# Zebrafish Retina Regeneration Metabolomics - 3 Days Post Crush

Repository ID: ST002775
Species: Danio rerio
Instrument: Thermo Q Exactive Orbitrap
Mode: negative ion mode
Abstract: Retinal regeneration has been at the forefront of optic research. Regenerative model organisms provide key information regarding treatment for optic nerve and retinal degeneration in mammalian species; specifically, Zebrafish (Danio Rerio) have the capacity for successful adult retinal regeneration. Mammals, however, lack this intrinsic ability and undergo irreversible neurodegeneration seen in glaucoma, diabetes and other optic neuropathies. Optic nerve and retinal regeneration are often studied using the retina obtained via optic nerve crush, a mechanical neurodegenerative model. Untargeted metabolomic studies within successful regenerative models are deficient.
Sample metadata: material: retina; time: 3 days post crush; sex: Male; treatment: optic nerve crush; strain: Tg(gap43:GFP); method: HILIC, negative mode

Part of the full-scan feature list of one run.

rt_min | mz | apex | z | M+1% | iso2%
1.09 | 201.957 | 7.2e5 | - | - | -
1.09 | 151.990 | 2.1e5 | - | - | -
1.09 | 220.053 | 1.1e5 | - | - | -
1.09 | 343.117 | 1.1e5 | - | - | -
1.11 | 146.965 | 8.0e5 | - | - | -
1.11 | 242.176 | 3.5e5 | - | - | -
1.11 | 97.028 | 3.4e5 | - | - | -
1.11 | 134.864 | 2.8e5 | - | - | -
1.11 | 253.029 | 2.3e5 | - | - | -
1.11 | 220.084 | 2.1e5 | - | - | -
1.11 | 130.011 | 1.8e5 | - | - | -
1.11 | 289.038 | 1.6e5 | - | - | -
1.11 | 266.054 | 1.3e5 | - | - | -
1.11 | 202.957 | 1.3e5 | - | - | -
1.11 | 177.013 | 1.3e5 | - | - | -
1.11 | 195.997 | 1.1e5 | - | - | -
1.13 | 101.060 | 1.5e6 | - | - | -
1.13 | 113.023 | 1.1e6 | - | - | -
1.13 | 111.008 | 4.0e5 | - | - | -
1.13 | 256.847 | 2.1e5 | - | - | -
1.13 | 265.148 | 1.2e5 | - | - | -
1.13 | 263.950 | 1.1e5 | - | - | -
1.14 | 133.991 | 1.3e6 | - | - | -
1.14 | 99.008 | 6.2e5 | - | - | -
1.14 | 99.925 | 6.1e5 | - | - | -
1.14 | 255.010 | 2.4e5 | - | - | -
1.14 | 253.936 | 2.0e5 | - | - | -
1.14 | 266.999 | 1.9e5 | - | - | -
1.14 | 342.999 | 1.4e5 | - | - | -
1.14 | 136.862 | 1.4e5 | - | - | -
1.14 | 150.889 | 1.3e5 | - | - | -
1.14 | 208.986 | 1.1e5 | - | - | -
1.14 | 277.185 | 1.1e5 | - | - | -
1.14 | 199.097 | 1.0e5 | - | - | -
1.16 | 141.018 | 1.5e6 | - | - | -
1.16 | 163.039 | 7.6e5 | - | - | -
1.16 | 254.992 | 6.2e5 | - | - | -
1.16 | 144.045 | 6.2e5 | - | - | -
1.16 | 238.997 | 3.7e5 | - | - | -
1.16 | 218.013 | 3.4e5 | - | - | -
1.16 | 271.023 | 3.4e5 | - | - | -
1.16 | 174.887 | 2.9e5 | - | - | -
1.16 | 78.918 | 2.5e5 | - | - | -
1.16 | 102.019 | 2.1e5 | - | - | -
1.16 | 256.989 | 2.1e5 | - | - | -
1.16 | 114.049 | 2.0e5 | - | - | -
1.16 | 261.135 | 1.6e5 | - | - | -
1.16 | 220.986 | 1.5e5 | - | - | -
1.16 | 311.169 | 1.2e5 | - | - | -
1.16 | 273.020 | 1.2e5 | - | - | -
1.16 | 87.713 | 1.2e5 | - | - | -
1.16 | 92.927 | 1.2e5 | - | - | -
1.16 | 176.884 | 1.0e5 | - | - | -
1.18 | 129.018 | 1.6e6 | - | - | -
1.18 | 134.072 | 9.9e5 | - | - | -
1.18 | 253.012 | 7.1e5 | - | - | -
1.18 | 182.988 | 6.5e5 | - | - | -
1.18 | 158.935 | 2.6e5 | - | - | -
1.18 | 236.905 | 1.6e5 | - | - | -
1.18 | 193.023 | 1.5e5 | - | - | -
1.18 | 112.998 | 1.4e5 | - | - | -
1.18 | 322.017 | 1.3e5 | - | - | -
1.18 | 168.041 | 1.3e5 | - | - | -
1.18 | 154.009 | 1.2e5 | - | - | -
1.18 | 139.003 | 1.2e5 | - | - | -
1.20 | 217.035 | 2.1e6 | - | - | -
1.20 | 80.916 | 1.1e6 | - | - | -
1.20 | 189.046 | 8.7e5 | - | - | -
1.20 | 201.004 | 5.3e5 | - | - | -
1.20 | 187.037 | 3.4e5 | - | - | -
1.20 | 212.078 | 3.3e5 | - | - | -
1.20 | 272.083 | 2.2e5 | - | - | -
1.20 | 252.028 | 1.6e5 | - | - | -
1.20 | 223.002 | 1.6e5 | - | - | -
1.20 | 213.943 | 1.6e5 | - | - | -
1.20 | 353.119 | 1.4e5 | - | - | -
1.20 | 146.007 | 1.3e5 | - | - | -
1.20 | 187.035 | 1.3e5 | - | - | -
1.20 | 222.077 | 1.3e5 | - | - | -
1.20 | 236.981 | 1.2e5 | - | - | -
1.20 | 127.076 | 1.1e5 | - | - | -
1.20 | 215.020 | 1.1e5 | - | - | -
1.21 | 160.937 | 1.2e6 | - | - | -
1.21 | 196.020 | 9.2e5 | - | - | -
1.21 | 201.957 | 8.7e5 | - | - | -
1.21 | 183.006 | 6.5e5 | - | - | -
1.21 | 293.080 | 3.1e5 | - | - | -
1.21 | 286.140 | 2.9e5 | - | - | -
1.21 | 179.035 | 2.6e5 | - | - | -
1.21 | 106.077 | 1.7e5 | - | - | -
1.21 | 142.022 | 1.4e5 | - | - | -
1.21 | 193.034 | 1.4e5 | - | - | -
1.21 | 141.055 | 1.2e5 | - | - | -
1.21 | 234.063 | 1.1e5 | - | - | -
1.21 | 87.715 | 1.1e5 | - | - | -
1.23 | 99.008 | 8.2e5 | - | - | -
1.23 | 99.925 | 6.6e5 | - | - | -
1.23 | 114.029 | 5.2e5 | - | - | -
1.23 | 114.031 | 3.0e5 | - | - | -
1.23 | 188.049 | 2.2e5 | - | - | -
1.23 | 178.815 | 1.9e5 | - | - | -
1.23 | 789.450 | 1.3e5 | - | - | -
1.23 | 150.019 | 1.1e5 | - | - | -
1.23 | 176.817 | 1.1e5 | - | - | -
1.25 | 84.008 | 1.1e6 | - | - | -
1.25 | 71.013 | 1.0e6 | - | - | -
1.25 | 144.045 | 4.7e5 | - | - | -
1.25 | 165.894 | 3.8e5 | - | - | -
1.25 | 136.877 | 3.3e5 | - | - | -
1.25 | 214.927 | 1.4e5 | - | - | -
1.25 | 262.055 | 1.2e5 | - | - | -
1.25 | 177.913 | 1.2e5 | - | - | -
1.27 | 285.136 | 1.6e6 | - | - | -
1.27 | 282.947 | 5.5e5 | - | - | -
1.27 | 163.896 | 2.9e5 | - | - | -
1.27 | 158.935 | 2.7e5 | - | - | -
1.27 | 106.980 | 1.3e5 | - | - | -
1.28 | 101.060 | 1.5e6 | - | - | -
1.28 | 129.018 | 1.4e6 | - | - | -
1.28 | 160.842 | 1.4e6 | - | - | -
1.28 | 195.941 | 1.1e6 | - | - | -
1.28 | 316.971 | 6.9e5 | - | - | -
1.28 | 181.842 | 6.8e5 | - | - | -
1.28 | 184.001 | 4.7e5 | - | - | -
1.30 | 184.823 | 1.4e6 | - | - | -
1.30 | 99.008 | 7.7e5 | - | - | -
1.30 | 284.945 | 6.0e5 | - | - | -
1.30 | 138.055 | 1.4e5 | - | - | -
1.32 | 367.061 | 1.9e6 | 1 | 17 | -
1.32 | 296.962 | 9.5e5 | - | - | -
1.32 | 314.973 | 7.8e5 | - | - | -
1.32 | 203.020 | 7.3e5 | - | - | -
1.32 | 179.867 | 7.2e5 | - | - | -
1.32 | 175.871 | 4.9e5 | - | - | -
1.32 | 121.003 | 3.8e5 | - | - | -
1.32 | 252.936 | 2.3e5 | - | - | -
1.32 | 227.067 | 1.1e5 | - | - | -
1.34 | 365.063 | 1.7e6 | 1 | 20 | -
1.34 | 298.960 | 9.3e5 | 1 | 10 | -
1.34 | 134.072 | 9.3e5 | - | - | -
1.34 | 115.021 | 6.3e5 | 1 | 10 | -
1.35 | 177.869 | 1.5e6 | - | - | -
1.35 | 264.936 | 1.5e6 | - | - | -
1.35 | 266.934 | 1.4e6 | 1 | 10 | -
1.35 | 179.844 | 1.1e6 | - | - | -
1.35 | 182.988 | 7.2e5 | - | - | -
1.35 | 78.919 | 4.7e5 | - | - | -
1.35 | 178.847 | 4.4e5 | - | - | -
1.35 | 245.977 | 3.8e5 | - | - | -
1.35 | 114.023 | 2.8e5 | - | - | -
1.35 | 299.955 | 1.7e5 | - | - | -
1.35 | 185.012 | 1.6e5 | - | - | -
1.35 | 195.948 | 1.4e5 | - | - | -
1.35 | 196.945 | 1.4e5 | - | - | -
1.35 | 161.943 | 1.1e5 | - | - | -
1.35 | 212.928 | 1.1e5 | - | - | -
1.37 | 215.925 | 5.4e5 | - | - | -
1.37 | 282.929 | 1.7e5 | - | - | -
1.37 | 227.960 | 1.5e5 | - | - | -
1.39 | 114.008 | 3.3e5 | - | - | -
1.39 | 267.947 | 1.2e5 | - | - | -
1.41 | 298.941 | 1.8e6 | 1 | 9 | 103
1.41 | 195.941 | 1.7e6 | - | - | -
1.41 | 193.943 | 1.7e6 | - | - | -
1.41 | 114.029 | 3.1e5 | - | - | -
1.41 | 242.050 | 2.9e5 | - | - | -
1.41 | 190.946 | 2.3e5 | - | - | -
1.41 | 254.934 | 2.2e5 | - | - | -
1.41 | 143.034 | 1.7e5 | - | - | -
1.41 | 257.796 | 1.6e5 | - | - | -
1.41 | 189.048 | 1.2e5 | - | - | -
1.41 | 269.945 | 1.2e5 | - | - | -
1.41 | 197.946 | 1.1e5 | - | - | -
1.41 | 297.966 | 1.1e5 | - | - | -
1.42 | 162.840 | 2.1e6 | - | - | -
1.42 | 184.823 | 1.7e6 | - | - | -
1.42 | 179.867 | 1.1e6 | - | - | -
1.42 | 266.952 | 5.5e5 | - | - | -
1.42 | 101.023 | 5.3e5 | - | - | -
1.42 | 217.923 | 4.6e5 | - | - | -
1.42 | 164.010 | 3.2e5 | - | - | -
1.42 | 321.010 | 3.0e5 | - | - | -
1.42 | 132.019 | 2.6e5 | - | - | -
1.42 | 192.944 | 2.5e5 | - | - | -
1.42 | 124.003 | 2.3e5 | - | - | -
1.42 | 297.957 | 1.8e5 | - | - | -
1.42 | 226.761 | 1.4e5 | - | - | -
1.42 | 280.753 | 1.3e5 | - | - | -
1.42 | 265.939 | 1.3e5 | - | - | -
1.42 | 380.727 | 1.1e5 | - | - | -
1.42 | 375.004 | 1.0e5 | - | - | -
1.44 | 84.008 | 8.9e5 | - | - | -
1.44 | 247.975 | 2.7e5 | - | - | -
1.44 | 280.931 | 1.5e5 | - | - | -
1.46 | 224.763 | 4.1e5 | - | - | -
1.46 | 111.008 | 3.4e5 | - | - | -
1.48 | 114.019 | 2.1e6 | - | - | -
1.48 | 180.827 | 2.1e6 | - | - | -
1.48 | 99.008 | 1.3e6 | - | - | -
1.48 | 137.035 | 5.5e5 | - | - | -
1.48 | 268.950 | 4.6e5 | - | - | -
1.48 | 203.903 | 4.2e5 | - | - | -
1.48 | 131.034 | 3.8e5 | - | - | -
1.48 | 140.986 | 3.8e5 | - | - | -
1.48 | 114.022 | 2.8e5 | - | - | -
1.48 | 165.002 | 2.6e5 | - | - | -
1.48 | 287.975 | 2.4e5 | - | - | -
1.48 | 220.767 | 2.3e5 | - | - | -
1.48 | 286.732 | 2.2e5 | - | - | -
1.48 | 244.932 | 2.1e5 | - | - | -
1.48 | 242.934 | 2.0e5 | - | - | -
1.48 | 200.002 | 1.1e5 | - | - | -
1.48 | 288.730 | 1.0e5 | - | - | -
1.49 | 129.018 | 2.0e6 | - | - | -
1.49 | 179.867 | 1.4e6 | - | - | -
1.49 | 175.871 | 1.3e6 | - | - | -
1.49 | 274.823 | 1.2e6 | - | - | -
1.49 | 209.068 | 2.3e5 | - | - | -
1.49 | 373.774 | 2.2e5 | - | - | -
1.49 | 323.008 | 2.2e5 | - | - | -
1.49 | 371.776 | 1.5e5 | - | - | -
1.49 | 200.797 | 1.4e5 | - | - | -
1.49 | 378.729 | 1.4e5 | - | - | -
1.49 | 196.801 | 1.2e5 | - | - | -
1.49 | 241.083 | 1.2e5 | - | - | -
1.49 | 78.925 | 1.2e5 | - | - | -
1.51 | 182.988 | 6.9e5 | - | - | -
1.51 | 375.101 | 2.3e5 | - | - | -
1.53 | 162.840 | 2.3e6 | - | - | -
1.53 | 147.029 | 1.6e6 | - | - | -
1.53 | 187.048 | 6.3e5 | - | - | -
1.53 | 207.899 | 3.9e5 | - | - | -
1.53 | 278.819 | 3.2e5 | - | - | -
1.53 | 289.972 | 2.6e5 | - | - | -
1.53 | 304.852 | 2.0e5 | - | - | -
1.53 | 302.854 | 1.9e5 | - | - | -
1.53 | 375.772 | 1.5e5 | - | - | -
1.53 | 111.022 | 1.4e5 | - | - | -
1.53 | 259.794 | 1.3e5 | - | - | -
1.53 | 299.685 | 1.1e5 | - | - | -
1.55 | 226.956 | 2.1e6 | - | - | -
1.55 | 228.954 | 2.1e6 | 1 | 7 | -
1.55 | 184.823 | 1.8e6 | - | - | -
1.55 | 276.821 | 9.7e5 | - | - | -
1.55 | 205.901 | 8.0e5 | - | - | -
1.55 | 222.765 | 4.8e5 | - | - | -
1.55 | 140.986 | 4.1e5 | - | - | -
1.55 | 272.825 | 4.0e5 | - | - | -
1.55 | 198.799 | 2.3e5 | - | - | -
1.55 | 203.997 | 2.0e5 | - | - | -
1.55 | 243.766 | 1.6e5 | - | - | -
1.55 | 297.687 | 1.4e5 | - | - | -
1.55 | 281.776 | 1.3e5 | - | - | -
1.56 | 115.039 | 1.5e6 | - | - | -
1.56 | 309.898 | 2.1e5 | - | - | -
1.56 | 223.861 | 1.6e5 | - | - | -
1.56 | 210.061 | 1.6e5 | - | - | -
1.56 | 279.778 | 1.4e5 | - | - | -
1.56 | 114.049 | 1.2e5 | - | - | -
1.58 | 178.847 | 7.9e5 | - | - | -
1.58 | 80.917 | 2.6e5 | - | - | -
1.58 | 373.103 | 2.4e5 | - | - | -
1.58 | 194.839 | 2.4e5 | - | - | -
1.58 | 284.749 | 1.4e5 | - | - | -
1.58 | 178.840 | 1.0e5 | - | - | -
1.60 | 119.034 | 1.7e6 | - | - | -
1.60 | 182.840 | 4.2e5 | - | - | -
1.60 | 80.917 | 4.1e5 | - | - | -
1.60 | 284.734 | 2.1e5 | - | - | -
1.60 | 127.003 | 1.6e5 | - | - | -
1.62 | 179.844 | 1.8e6 | 1 | 5 | 95
1.62 | 176.849 | 8.2e5 | - | - | -
1.62 | 165.933 | 5.2e5 | - | - | -
1.62 | 196.837 | 2.7e5 | - | - | -
1.62 | 210.008 | 1.4e5 | - | - | -
1.62 | 296.689 | 1.3e5 | - | - | -
1.63 | 306.994 | 2.7e5 | - | - | -
1.63 | 114.005 | 2.1e5 | - | - | -
1.63 | 280.768 | 1.1e5 | - | - | -
1.65 | 136.891 | 9.7e5 | - | - | -
1.65 | 163.935 | 4.7e5 | - | - | -
1.65 | 307.900 | 1.8e5 | - | - | -
1.65 | 167.090 | 1.6e5 | - | - | -
1.65 | 260.848 | 1.2e5 | - | - | -
1.65 | 278.770 | 1.1e5 | - | - | -
1.67 | 131.034 | 2.1e6 | 1 | 7 | -
1.67 | 114.019 | 9.4e5 | - | - | -
1.67 | 137.035 | 7.5e5 | - | - | -
1.67 | 164.002 | 3.5e5 | - | - | -
1.67 | 308.992 | 2.9e5 | - | - | -
1.67 | 282.751 | 2.8e5 | - | - | -
1.67 | 162.919 | 1.9e5 | - | - | -
1.67 | 146.072 | 1.3e5 | - | - | -
1.67 | 129.022 | 1.1e5 | - | - | -
1.67 | 346.161 | 1.1e5 | - | - | -
1.69 | 173.045 | 1.9e5 | - | - | -
1.69 | 160.921 | 1.7e5 | - | - | -
1.70 | 158.950 | 9.0e5 | - | - | -
1.70 | 137.043 | 7.6e5 | - | - | -
1.70 | 134.046 | 7.1e5 | - | - | -
1.70 | 258.865 | 2.3e5 | - | - | -
1.70 | 120.908 | 1.2e5 | - | - | -
1.72 | 115.943 | 1.4e5 | - | - | -
1.74 | 131.071 | 5.2e5 | - | - | -
1.74 | 238.877 | 1.8e5 | - | - | -
1.74 | 159.950 | 1.2e5 | - | - | -
1.74 | 262.846 | 1.1e5 | - | - | -
1.76 | 166.087 | 1.4e6 | - | - | -
1.76 | 227.067 | 2.5e5 | - | - | -
1.76 | 240.875 | 2.3e5 | - | - | -
1.76 | 176.904 | 2.0e5 | - | - | -
1.76 | 155.071 | 1.1e5 | - | - | -
1.77 | 163.896 | 2.8e5 | - | - | -
1.77 | 174.906 | 1.5e5 | - | - | -
1.79 | 84.008 | 1.9e6 | - | - | -
1.79 | 136.891 | 1.5e6 | - | - | -
1.79 | 218.837 | 4.7e5 | - | - | -
1.79 | 220.835 | 4.7e5 | - | - | -
1.79 | 140.872 | 1.3e5 | - | - | -
1.81 | 135.050 | 9.2e5 | - | - | -
1.81 | 233.103 | 6.1e5 | - | - | -
1.81 | 213.015 | 4.1e5 | - | - | -
1.81 | 313.899 | 1.3e5 | - | - | -
1.81 | 315.897 | 1.3e5 | - | - | -
1.81 | 154.009 | 1.2e5 | - | - | -
1.81 | 277.185 | 1.2e5 | - | - | -
1.81 | 150.889 | 1.1e5 | - | - | -
1.83 | 141.017 | 1.9e6 | - | - | -
1.83 | 208.048 | 1.8e6 | 1 | 9 | -
1.83 | 99.925 | 1.1e6 | - | - | -
1.83 | 182.988 | 8.5e5 | - | - | -
1.83 | 124.987 | 6.2e5 | - | - | -
1.83 | 256.967 | 4.7e5 | - | - | -
1.83 | 136.877 | 4.3e5 | - | - | -
1.83 | 127.003 | 3.8e5 | - | - | -
1.83 | 138.875 | 3.3e5 | - | - | -
1.83 | 137.024 | 3.1e5 | - | - | -
1.83 | 157.050 | 2.4e5 | - | - | -
1.83 | 243.160 | 1.9e5 | - | - | -
1.83 | 193.023 | 1.2e5 | - | - | -
1.83 | 218.039 | 1.2e5 | - | - | -
1.84 | 186.113 | 4.1e5 | - | - | -
1.84 | 258.965 | 3.9e5 | - | - | -
1.84 | 117.932 | 1.4e5 | - | - | -
1.84 | 185.082 | 1.3e5 | - | - | -
1.84 | 253.936 | 1.1e5 | - | - | -
1.86 | 101.023 | 8.9e5 | - | - | -
1.86 | 273.048 | 4.0e5 | - | - | -
1.86 | 196.025 | 2.9e5 | - | - | -
1.86 | 149.993 | 2.5e5 | - | - | -
1.86 | 227.093 | 2.0e5 | - | - | -
1.86 | 130.022 | 1.4e5 | - | - | -
1.86 | 167.034 | 1.3e5 | - | - | -
1.86 | 171.066 | 1.3e5 | - | - | -
1.86 | 247.119 | 1.0e5 | - | - | -
1.88 | 236.905 | 1.5e5 | - | - | -
1.88 | 330.085 | 1.5e5 | - | - | -
1.88 | 176.817 | 1.4e5 | - | - | -
1.88 | 232.979 | 1.4e5 | - | - | -
1.88 | 96.008 | 1.1e5 | - | - | -
1.88 | 220.986 | 1.0e5 | - | - | -
1.89 | 99.008 | 2.1e6 | - | - | -
1.89 | 151.061 | 2.0e6 | 1 | 6 | -
1.89 | 119.975 | 1.3e6 | - | - | -
1.89 | 172.957 | 9.3e5 | 1 | 10 | -
1.89 | 147.011 | 8.6e5 | - | - | -
1.89 | 118.004 | 2.9e5 | - | - | -
1.89 | 181.050 | 2.5e5 | - | - | -
1.89 | 187.097 | 1.9e5 | - | - | -
1.89 | 178.815 | 1.7e5 | - | - | -
1.89 | 280.032 | 1.7e5 | - | - | -
1.89 | 165.019 | 1.6e5 | - | - | -
1.89 | 124.006 | 1.5e5 | - | - | -
1.89 | 422.185 | 1.3e5 | - | - | -
1.89 | 265.148 | 1.2e5 | - | - | -
1.89 | 152.028 | 1.2e5 | - | - | -
1.89 | 157.947 | 1.1e5 | - | - | -
1.91 | 118.926 | 1.8e6 | 1 | 4 | -
1.91 | 183.006 | 1.3e6 | - | - | -
1.91 | 293.177 | 1.3e6 | - | - | -
1.91 | 218.043 | 1.2e6 | 1 | 10 | -
1.91 | 99.925 | 1.0e6 | - | - | -
1.91 | 232.028 | 9.1e5 | - | - | -
1.91 | 232.925 | 7.0e5 | - | - | -
1.91 | 254.992 | 4.6e5 | - | - | -
1.91 | 125.024 | 2.8e5 | - | - | -
1.91 | 223.002 | 2.6e5 | - | - | -
1.91 | 284.078 | 2.5e5 | - | - | -
1.91 | 171.976 | 2.4e5 | - | - | -
1.91 | 392.167 | 2.0e5 | - | - | -
1.91 | 310.903 | 1.9e5 | - | - | -
1.91 | 127.016 | 1.9e5 | - | - | -
1.91 | 235.974 | 1.6e5 | - | - | -
1.91 | 292.947 | 1.6e5 | - | - | -
1.91 | 83.013 | 1.5e5 | - | - | -
1.91 | 208.986 | 1.4e5 | - | - | -
1.91 | 282.011 | 1.4e5 | - | - | -
1.91 | 238.997 | 1.2e5 | - | - | -
1.91 | 255.010 | 1.2e5 | - | - | -
1.91 | 173.957 | 1.1e5 | - | - | -
